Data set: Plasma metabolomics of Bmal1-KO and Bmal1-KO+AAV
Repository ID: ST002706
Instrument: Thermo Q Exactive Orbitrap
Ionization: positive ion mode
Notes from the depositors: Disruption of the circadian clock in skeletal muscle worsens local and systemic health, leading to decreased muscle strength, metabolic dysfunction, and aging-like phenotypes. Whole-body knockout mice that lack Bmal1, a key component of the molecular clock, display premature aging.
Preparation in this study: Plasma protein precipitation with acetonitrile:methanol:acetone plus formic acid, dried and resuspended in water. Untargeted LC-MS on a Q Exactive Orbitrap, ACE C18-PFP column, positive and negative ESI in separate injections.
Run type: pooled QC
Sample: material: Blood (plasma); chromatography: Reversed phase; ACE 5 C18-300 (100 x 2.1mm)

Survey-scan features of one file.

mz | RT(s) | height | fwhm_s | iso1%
195.174 | 48 | 5.8e4 | 79 | -
218.110 | 48 | 4.2e4 | 76 | -
364.044 | 48 | 4.0e4 | 2 | -
164.029 | 48 | 3.6e4 | 4 | -
313.142 | 48 | 3.4e4 | 14 | -
247.137 | 48 | 1.7e5 | 2 | -
234.108 | 48 | 1.6e5 | 3 | -
203.052 | 48 | 1.3e5 | 3 | -
98.984 | 48 | 1.3e5 | 77 | -
199.042 | 48 | 1.1e5 | 3 | -
119.045 | 48 | 8.4e4 | 2 | -
128.107 | 48 | 6.8e4 | 78 | -
153.065 | 48 | 6.3e4 | 3 | -
167.033 | 48 | 3.7e4 | 71 | -
133.049 | 48 | 3.3e4 | 11 | -
84.045 | 48 | 2.2e5 | 3 | -
170.042 | 48 | 2.2e5 | 3 | -
154.068 | 48 | 1.9e5 | 2 | -
112.555 | 48 | 1.4e5 | 2 | -
224.102 | 48 | 1.3e5 | 2 | -
109.076 | 48 | 1.2e5 | 3 | -
187.078 | 48 | 1.1e5 | 3 | -
329.004 | 48 | 5.4e4 | 14 | -
157.033 | 48 | 3.8e4 | 1 | -
126.103 | 48 | 3.6e4 | 2 | -
236.172 | 48 | 3.5e4 | 5 | -
168.113 | 48 | 2.9e5 | 2 | -
194.092 | 48 | 1.4e5 | 2 | -
98.512 | 48 | 1.1e5 | 2 | -
73.029 | 48 | 7.1e4 | 20 | -
114.073 | 48 | 5.7e4 | 12 | -
99.512 | 48 | 5.4e4 | 2 | -
131.034 | 48 | 4.8e4 | 3 | -
119.081 | 49 | 6.8e4 | 8 | -
258.109 | 49 | 4.4e4 | 2 | -
116.079 | 49 | 3.8e4 | 10 | -
112.120 | 49 | 3.3e4 | 12 | -
150.112 | 49 | 7.0e4 | 2 | -
146.081 | 49 | 3.4e4 | 8 | -
186.956 | 49 | 3.8e5 | 73 | -
141.109 | 49 | 1.5e5 | 4 | -
223.187 | 49 | 8.6e4 | 5 | -
126.998 | 49 | 4.5e4 | 74 | -
137.078 | 49 | 3.7e4 | 5 | -
182.111 | 49 | 2.9e5 | 2 | -
118.061 | 49 | 2.6e5 | 2 | -
133.097 | 49 | 1.5e5 | 3 | -
163.940 | 49 | 1.1e5 | 72 | -
127.989 | 49 | 1.0e5 | 7 | -
177.099 | 49 | 9.1e4 | 2 | -
99.004 | 49 | 8.1e4 | 36 | -
166.053 | 49 | 6.4e4 | 2 | -
169.158 | 49 | 4.9e4 | 79 | -
155.125 | 49 | 4.6e4 | 3 | -
113.071 | 49 | 1.7e5 | 2 | -
125.115 | 49 | 1.6e5 | 6 | -
70.065 | 49 | 7.8e4 | 3 | -
160.073 | 49 | 3.5e4 | 1 | -
117.934 | 50 | 7.7e4 | 40 | -
138.986 | 50 | 7.0e4 | 23 | -
118.984 | 50 | 4.9e4 | 7 | -
125.539 | 50 | 3.7e4 | 2 | -
220.066 | 50 | 3.6e4 | 2 | -
99.063 | 50 | 1.6e5 | 2 | -
167.074 | 50 | 9.2e4 | 2 | -
204.093 | 50 | 4.5e4 | 2 | -
114.971 | 50 | 1.1e5 | 33 | -
137.986 | 50 | 7.1e4 | 34 | -
164.128 | 50 | 5.9e4 | 2 | -
115.036 | 50 | 4.1e4 | 2 | -
171.992 | 50 | 2.0e5 | 72 | -
167.977 | 50 | 5.7e4 | 74 | -
93.055 | 50 | 3.5e4 | 3 | -
90.092 | 51 | 5.9e4 | 3 | -
208.943 | 51 | 3.8e4 | 18 | -
156.966 | 51 | 1.6e5 | 73 | -
126.052 | 51 | 1.4e5 | 2 | -
110.079 | 51 | 1.2e5 | 3 | -
142.961 | 51 | 5.5e4 | 5 | -
140.981 | 51 | 4.1e4 | 45 | -
124.094 | 52 | 2.0e5 | 6 | -
93.037 | 52 | 6.4e4 | 2 | -
127.080 | 53 | 3.2e5 | 9 | -
121.095 | 53 | 4.3e4 | 2 | -
162.967 | 53 | 1.8e5 | 72 | -
115.087 | 53 | 1.4e5 | 3 | -
146.961 | 53 | 1.1e5 | 73 | -
183.988 | 54 | 4.0e4 | 71 | -
89.523 | 54 | 3.5e4 | 3 | -
146.996 | 54 | 5.8e4 | 3 | -
202.987 | 54 | 3.4e4 | 2 | -
93.037 | 54 | 6.3e4 | 2 | -
142.961 | 54 | 4.9e4 | 3 | -
122.079 | 54 | 1.3e5 | 2 | -
138.052 | 55 | 2.9e5 | 3 | -
117.068 | 55 | 8.7e4 | 3 | -
91.028 | 55 | 8.1e4 | 8 | -
100.040 | 55 | 6.3e4 | 79 | -
126.955 | 55 | 4.2e4 | 25 | -
105.070 | 55 | 6.7e4 | 8 | -
